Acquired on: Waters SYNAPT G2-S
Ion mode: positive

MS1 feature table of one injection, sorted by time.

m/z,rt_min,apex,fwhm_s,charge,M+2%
170.1286,20.24,4.5e2,108,-,-
270.3148,20.24,4.1e2,81,-,-
665.4205,20.24,3.7e2,77,-,-
786.5922,20.30,5.5e2,72,-,-
221.0821,20.30,5.4e2,68,-,-
252.1700,20.30,3.8e2,45,-,-
170.1179,20.30,3.4e2,101,-,-
181.1579,20.30,3.4e2,52,-,-
176.1288,20.30,2.9e2,61,-,-
603.5327,20.30,2.4e2,48,-,-
312.3614,20.38,5.6e2,390,-,-
783.1453,20.38,4.5e2,72,-,-
838.7591,20.38,4.1e2,28,-,-
709.4469,20.38,3.7e2,70,-,-
329.1933,20.38,3.4e2,98,-,-
591.3805,20.38,3.1e2,20,-,-
658.5106,20.38,2.8e2,33,-,-
665.4308,20.38,2.8e2,33,-,-
665.4546,20.38,2.6e2,45,-,-
174.0914,20.44,5.9e2,36,-,-
577.3670,20.44,5.6e2,121,-,-
164.1071,20.44,3.7e2,56,-,-
215.1263,20.44,2.9e2,48,-,-
523.5982,20.44,2.6e2,72,-,-
459.4751,20.49,1.0e3,28,-,-
541.2618,20.49,6.0e2,57,-,-
614.1868,20.49,5.8e2,40,-,-
497.2305,20.49,5.7e2,118,-,-
797.7358,20.49,4.3e2,25,-,-
468.3914,20.49,3.8e2,28,-,-
283.1693,20.49,3.8e2,45,-,-
787.6094,20.49,3.5e2,40,-,-
166.1087,20.49,3.3e2,65,-,-
230.1521,20.57,4.4e2,60,-,-
804.2429,20.63,1.0e3,126,-,-
538.1578,20.63,8.6e2,53,-,-
155.0870,20.63,6.3e2,53,-,-
541.2521,20.63,3.5e2,20,-,-
552.6324,20.63,3.4e2,41,-,-
349.3282,20.63,3.1e2,101,-,-
750.5579,20.63,2.9e2,23,-,-
117.1138,20.71,4.5e2,72,-,-
320.2930,20.71,2.9e2,52,-,-
761.3896,20.71,2.7e2,33,-,-
459.3059,20.71,2.7e2,32,-,-
210.1711,20.71,2.4e2,25,-,-
423.2413,20.71,2.4e2,53,-,-
237.1594,20.77,4.1e2,98,-,-
673.3410,20.77,3.7e2,25,-,-
241.2345,20.77,3.6e2,48,-,-
170.1650,20.77,3.2e2,36,-,-
320.7161,20.77,3.1e2,37,-,-
134.0699,20.77,3.1e2,40,-,-
322.1343,20.77,2.8e2,60,-,-
489.3163,20.85,6.5e2,138,-,-
805.2482,20.85,5.8e2,28,-,-
445.2908,20.85,5.7e2,32,-,-
786.6016,20.85,5.7e2,138,-,-
252.1683,20.85,3.8e2,33,-,-
178.8741,20.85,3.7e2,23,-,-
371.3260,20.85,3.4e2,110,-,-
445.2246,20.85,2.4e2,41,-,-
804.2521,20.91,5.4e2,25,-,-
533.3460,20.91,5.2e2,41,-,-
527.2439,20.91,3.2e2,24,-,-
335.3372,20.91,2.6e2,37,-,-
109.1014,20.91,2.5e2,28,-,-
188.1284,20.91,2.1e2,20,-,-
836.2196,20.97,9.6e2,25,-,-
313.3208,20.97,5.6e2,57,-,-
319.2831,20.97,4.7e2,28,-,-
461.1973,20.97,4.3e2,88,-,-
328.2099,20.97,4.1e2,153,-,-
210.1758,20.97,3.8e2,130,-,-
210.2035,20.97,2.9e2,35,-,-
571.2700,20.97,2.7e2,25,-,-
789.6297,20.97,2.2e2,53,-,-
689.2027,21.04,8.9e2,32,-,-
354.2841,21.04,6.2e2,57,-,-
709.1254,21.04,4.7e2,45,-,-
149.0823,21.04,4.2e2,190,-,-
211.1799,21.04,4.0e2,162,-,-
193.1691,21.04,3.8e2,45,-,-
632.1084,21.04,3.7e2,48,-,-
764.2104,21.04,3.0e2,25,-,-
324.2344,21.04,2.3e2,28,-,-
663.4627,21.10,5.9e2,25,-,-
366.1603,21.10,5.1e2,174,-,-
836.7638,21.10,3.9e2,57,-,-
551.5009,21.10,3.8e2,77,-,-
405.2218,21.10,3.7e2,32,-,-
564.3569,21.10,3.7e2,93,-,-
694.1765,21.10,2.3e2,17,-,-
711.2009,21.18,3.7e2,77,-,-
768.7038,21.18,3.5e2,24,-,-
119.0875,21.18,3.5e2,198,-,-
355.2177,21.18,3.4e2,24,-,-
717.3606,21.18,3.0e2,20,-,-
187.1266,21.18,2.8e2,33,-,-
605.4006,21.18,2.8e2,57,-,-
209.1632,21.24,6.3e2,37,-,-
234.1849,21.24,5.1e2,134,-,-
296.2951,21.24,5.0e2,150,-,-
823.7517,21.24,4.6e2,98,-,-
224.1652,21.24,3.8e2,57,-,-
181.1583,21.24,3.6e2,93,-,-
570.5918,21.24,3.3e2,37,-,-
590.4221,21.24,2.7e2,20,-,-
376.3529,21.24,2.6e2,32,-,-
655.3764,21.24,2.5e2,20,-,-
264.1965,21.24,2.5e2,40,-,-
546.4024,21.24,2.4e2,45,-,-
782.1569,21.32,6.2e2,28,-,-
727.2147,21.32,5.8e2,32,-,-
672.5233,21.32,3.7e2,57,-,-
489.0508,21.32,3.2e2,40,-,-
262.1786,21.32,2.8e2,48,-,-
567.3287,21.32,2.7e2,32,-,-
123.0550,21.32,2.7e2,45,-,-
162.0913,21.38,5.0e2,165,-,-
283.0476,21.38,4.7e2,33,-,-
708.1181,21.38,4.3e2,28,-,-
170.1281,21.38,4.1e2,57,-,-
820.7298,21.38,4.0e2,105,-,-
147.0651,21.38,3.4e2,40,-,-
787.6101,21.38,3.1e2,44,-,-
792.6640,21.38,2.5e2,28,-,-
533.3389,21.44,5.2e2,33,-,-
415.2511,21.44,4.0e2,133,-,-
753.2262,21.44,3.5e2,60,-,-
644.4941,21.44,3.1e2,28,-,-
101.0598,21.44,2.7e2,32,-,-
342.0199,21.52,5.7e2,65,-,-
343.9897,21.52,4.7e2,32,-,-
393.2078,21.52,3.5e2,44,-,-
207.1497,21.52,2.9e2,45,-,-
693.4570,21.52,2.8e2,48,-,-
416.0353,21.57,6.8e2,65,-,-
824.7606,21.57,6.2e2,93,-,-
151.0966,21.57,5.0e2,238,-,-
629.3095,21.57,4.7e2,125,-,-
838.2277,21.57,4.7e2,126,-,-
837.7691,21.57,4.3e2,48,-,-
680.4822,21.57,3.7e2,53,-,-
212.1640,21.57,3.5e2,93,-,-
299.1618,21.57,2.9e2,32,-,-
287.1242,21.57,2.8e2,40,-,-
215.1262,21.57,2.8e2,32,-,-
351.0976,21.65,6.6e2,108,-,-
499.1511,21.65,6.3e2,113,-,-
164.1067,21.65,4.4e2,45,-,-
237.0785,21.65,4.2e2,85,-,-
431.0858,21.65,3.4e2,33,-,-
516.5400,21.65,3.2e2,48,-,-
435.3670,21.65,2.7e2,25,-,-
241.2707,21.71,8.4e2,20,-,-
309.1870,21.71,3.8e2,32,-,-
483.1791,21.71,3.7e2,28,-,-
696.4353,21.71,3.2e2,28,-,-
231.1207,21.71,3.2e2,28,-,-
429.2382,21.79,1.0e3,68,-,-
665.4533,21.79,5.1e2,98,-,-
489.0556,21.79,4.2e2,25,-,-
324.3251,21.79,3.8e2,40,-,-
252.1692,21.79,3.7e2,105,-,-
831.6813,21.79,3.6e2,77,-,-
345.1658,21.79,3.3e2,25,-,-
635.4128,21.79,3.0e2,28,-,-
348.3262,21.85,8.5e2,101,-,-
349.1808,21.85,7.0e2,24,-,-
176.1272,21.85,3.2e2,44,-,-
307.2022,21.85,3.2e2,81,-,-
268.9767,21.85,3.1e2,37,-,-
323.1286,21.85,2.2e2,41,-,-
222.1691,21.91,5.2e2,198,-,-
326.9655,21.91,5.0e2,97,-,-
763.1974,21.91,3.2e2,24,-,-
270.3126,21.91,3.2e2,33,-,-
230.1524,21.91,3.1e2,28,-,-
407.3349,21.99,4.5e2,126,-,-
849.7661,21.99,4.3e2,113,-,-
261.1949,21.99,3.9e2,85,-,-
283.0458,21.99,3.8e2,73,-,-
369.4266,21.99,3.8e2,48,-,-
376.3556,21.99,3.8e2,177,-,-
768.7035,21.99,3.7e2,60,-,-
127.1116,21.99,2.5e2,28,-,-
711.2117,22.05,5.6e2,50,-,-
459.2757,22.05,5.5e2,65,-,-
527.2446,22.05,4.3e2,40,-,-
241.2353,22.05,4.0e2,33,-,-
761.3897,22.05,4.0e2,40,-,-
409.2707,22.05,3.7e2,28,-,-
848.7680,22.05,3.3e2,41,-,-
329.1925,22.05,3.2e2,53,-,-
600.4625,22.05,3.2e2,28,-,-
391.3401,22.05,2.7e2,17,-,-
286.3114,22.13,5.0e2,37,-,-
284.0246,22.13,5.0e2,108,-,-
233.1624,22.13,3.6e2,48,-,-
845.6932,22.13,3.5e2,57,-,-
411.1801,22.13,2.9e2,37,-,-
319.1140,22.18,4.0e2,98,-,-
731.1314,22.18,3.4e2,78,-,-
381.2497,22.18,2.9e2,57,-,-
445.2246,22.18,2.8e2,37,-,-
225.1596,22.18,2.5e2,37,-,-
837.2395,22.26,1.0e3,81,-,-
309.2168,22.26,6.6e2,130,-,-
512.4120,22.26,4.7e2,110,-,-
331.1534,22.26,3.5e2,25,-,-
362.3662,22.32,5.7e2,45,-,-
230.1492,22.32,4.1e2,32,-,-
423.2398,22.32,3.0e2,52,-,-
498.2372,22.32,2.7e2,77,-,-
215.1255,22.32,2.6e2,52,-,-
541.2570,22.38,6.5e2,128,-,-
693.1803,22.38,6.3e2,118,-,-
170.1306,22.38,4.5e2,60,-,-
503.3308,22.38,4.2e2,57,-,-
689.1839,22.38,3.9e2,48,-,-
519.1364,22.38,3.8e2,93,-,-
410.1855,22.38,3.8e2,105,-,-
227.2001,22.38,3.8e2,50,-,-
696.4322,22.38,3.7e2,60,-,-
355.2181,22.38,3.6e2,93,-,-
808.7310,22.38,3.4e2,90,-,-
591.3875,22.38,3.4e2,17,-,-
388.2533,22.38,3.2e2,45,-,-
281.1860,22.38,3.1e2,45,-,-
843.6827,22.38,2.8e2,57,-,-
577.1231,22.38,2.5e2,24,-,-
752.2259,22.46,9.4e2,37,-,-
796.7311,22.46,5.6e2,130,-,-
430.0892,22.46,4.7e2,50,-,-
611.3547,22.46,4.3e2,93,-,-
820.7338,22.46,3.7e2,48,-,-
291.9937,22.46,2.7e2,52,-,-
193.1455,22.52,6.6e2,37,-,-
347.3114,22.52,4.3e2,64,-,-
614.1860,22.52,4.2e2,28,-,-
782.7173,22.52,4.1e2,183,-,-
349.1827,22.60,6.0e2,150,-,-
342.0162,22.60,5.7e2,105,-,-
631.1044,22.60,3.7e2,53,-,-
836.7571,22.60,3.4e2,45,-,-
238.1800,22.60,2.5e2,20,-,-
237.1593,22.66,4.4e2,45,-,-
162.0917,22.66,4.0e2,97,-,-
218.1056,22.66,3.8e2,78,-,-
371.1001,22.66,3.6e2,77,-,-
240.9863,22.66,3.5e2,37,-,-
694.1797,22.66,3.4e2,137,-,-
175.1448,22.66,3.3e2,28,-,-
436.3565,22.66,3.3e2,25,-,-
415.2774,22.66,3.0e2,41,-,-
143.0363,22.66,1.8e2,33,-,-
405.2221,22.74,4.7e2,93,-,-
709.1213,22.74,4.4e2,60,-,-
611.3511,22.74,4.3e2,97,-,-
210.1748,22.74,4.0e2,24,-,-
309.1897,22.74,3.6e2,80,-,-
307.2000,22.74,3.4e2,48,-,-
632.1125,22.74,3.2e2,20,-,-
551.5010,22.74,3.0e2,25,-,-
236.1627,22.74,2.9e2,33,-,-
797.7412,22.74,2.8e2,20,-,-
556.4436,22.79,4.7e2,15,-,-
479.2728,22.79,3.1e2,85,-,-
727.2143,22.85,5.6e2,40,-,-
335.1245,22.85,4.5e2,85,-,-
324.3248,22.85,4.5e2,81,-,-
810.7461,22.85,4.4e2,65,-,-
431.0846,22.85,3.7e2,122,-,-
153.0917,22.85,3.2e2,65,-,-
783.1407,22.93,8.0e2,120,1,-
241.2691,22.93,6.1e2,35,-,-
175.1325,22.93,5.0e2,105,-,-
489.0532,22.93,4.4e2,158,-,-
504.1101,22.93,3.9e2,24,-,-
761.3878,22.93,3.8e2,77,-,-
663.4422,22.99,1.1e3,28,-,-
665.4176,22.99,4.9e2,122,-,-
708.1161,22.99,4.5e2,41,-,-
345.1662,22.99,4.3e2,81,-,-
343.2936,22.99,4.2e2,52,-,-
187.1254,22.99,2.6e2,28,-,-
652.4084,22.99,2.5e2,45,-,-
838.7700,22.99,2.4e2,17,-,-
629.3135,23.07,5.4e2,150,-,-
600.4642,23.07,4.8e2,37,-,-
423.2402,23.07,4.3e2,45,-,-
788.6061,23.07,4.0e2,61,-,-
753.2343,23.07,3.9e2,60,-,-
389.1909,23.07,3.8e2,108,-,-
297.2184,23.07,3.0e2,40,-,-
359.2386,23.07,3.0e2,78,-,-
430.2410,23.13,5.6e2,41,-,-
760.5774,23.13,4.8e2,53,-,-
709.1309,23.13,4.7e2,105,-,-
459.3054,23.13,3.6e2,60,-,-
184.1813,23.13,3.5e2,52,-,-
832.6856,23.13,2.5e2,37,-,-
306.3018,23.21,7.5e2,32,-,-
323.1940,23.21,5.5e2,101,-,-
577.3626,23.21,5.1e2,78,-,-
787.5977,23.21,4.6e2,97,-,-
567.3277,23.21,4.4e2,57,-,-
702.4088,23.21,4.3e2,52,-,-
823.7496,23.21,4.1e2,65,-,-
523.3034,23.21,3.7e2,48,-,-
843.6703,23.21,3.6e2,33,-,-
607.3829,23.21,3.5e2,37,-,-
292.1886,23.21,3.5e2,88,-,-
291.1374,23.21,2.6e2,57,-,-
429.0838,23.27,7.3e2,28,-,-
178.8733,23.27,4.9e2,102,-,-
753.4757,23.27,4.3e2,85,-,-
709.4477,23.27,3.9e2,28,-,-
454.2108,23.27,3.9e2,48,-,-
526.4248,23.27,3.5e2,28,-,-
213.2401,23.27,3.0e2,44,-,-
323.1271,23.27,2.9e2,45,-,-
614.4801,23.27,2.8e2,32,-,-
368.4229,23.32,1.2e3,126,-,-
144.9277,23.32,3.9e2,150,-,-
104.9928,23.32,3.5e2,32,-,-
297.0451,23.32,3.1e2,57,-,-
483.1775,23.32,2.8e2,93,-,-
101.0086,23.32,2.6e2,24,-,-
348.3218,23.40,9.0e2,32,-,-
701.4079,23.40,6.0e2,81,-,-
836.7609,23.40,4.8e2,25,-,-
224.0595,23.40,4.0e2,223,-,-
523.2969,23.40,3.7e2,32,-,-
468.3882,23.40,3.0e2,20,-,-
615.1789,23.40,2.7e2,37,-,-
534.3401,23.40,2.3e2,48,-,-
547.3587,23.46,4.0e2,120,-,-
278.1071,23.46,3.6e2,122,-,-
233.1625,23.46,3.4e2,32,-,-
328.2056,23.46,2.6e2,25,-,-
240.9844,23.46,2.6e2,52,-,-
351.0978,23.54,9.7e2,102,-,-
102.9688,23.54,4.6e2,20,-,-
101.0603,23.54,4.4e2,40,-,-
763.1969,23.54,2.9e2,44,-,-
723.5162,23.54,2.8e2,28,-,-
402.4097,23.54,2.8e2,41,-,-
210.1759,23.60,4.8e2,37,-,-
329.1942,23.60,3.2e2,20,-,-
335.1650,23.60,2.8e2,60,-,-
230.1509,23.68,5.2e2,85,-,-
810.7556,23.68,4.6e2,48,-,-
635.4096,23.68,3.6e2,32,-,-
119.0882,23.68,3.6e2,40,-,-
577.1208,23.68,3.3e2,48,-,-
158.1908,23.68,2.1e2,32,-,-
585.2882,23.74,5.1e2,20,-,-
567.3254,23.74,4.1e2,73,-,-
235.0761,23.74,3.6e2,24,-,-
268.3016,23.74,3.4e2,48,-,-
137.0967,23.74,3.3e2,24,-,-
681.4865,23.74,2.7e2,20,-,-
237.1986,23.80,6.3e2,60,-,-
709.1297,23.80,5.8e2,28,-,-
519.1381,23.80,3.3e2,52,-,-
679.4371,23.80,3.1e2,45,-,-
231.1194,23.80,3.0e2,52,-,-
291.9929,23.80,2.9e2,97,-,-
149.0458,23.80,2.3e2,33,-,-
311.2691,23.88,3.8e2,57,-,-
237.0776,23.88,2.6e2,20,-,-
283.1752,23.93,5.6e2,40,-,-
810.7397,23.93,4.2e2,32,-,-
849.7645,23.93,4.1e2,40,-,-
250.1899,23.93,3.8e2,28,-,-
415.2492,23.93,3.3e2,53,-,-
803.6486,23.93,3.0e2,57,-,-
170.1290,23.93,2.9e2,33,-,-
614.1817,24.01,6.2e2,28,-,-
307.2001,24.01,4.8e2,52,-,-
324.9858,24.01,4.2e2,110,-,-
371.0995,24.01,3.6e2,52,-,-
632.1120,24.01,3.6e2,65,-,-
768.6959,24.01,3.4e2,60,-,-
135.1197,24.01,2.2e2,17,-,-
375.1761,24.01,2.1e2,28,-,-
167.1551,24.07,7.2e2,28,-,-
822.7429,24.07,4.6e2,53,-,-
808.7324,24.07,3.5e2,57,-,-
153.0916,24.07,3.0e2,52,-,-
665.4220,24.15,4.5e2,60,-,-
432.2796,24.15,4.4e2,28,-,-
818.6639,24.15,3.2e2,41,-,-
149.0822,24.21,4.2e2,109,-,-
230.1531,24.21,4.2e2,28,-,-
351.1443,24.21,3.3e2,32,-,-
459.2769,24.27,3.5e2,113,-,-
389.2507,24.27,3.4e2,37,-,-
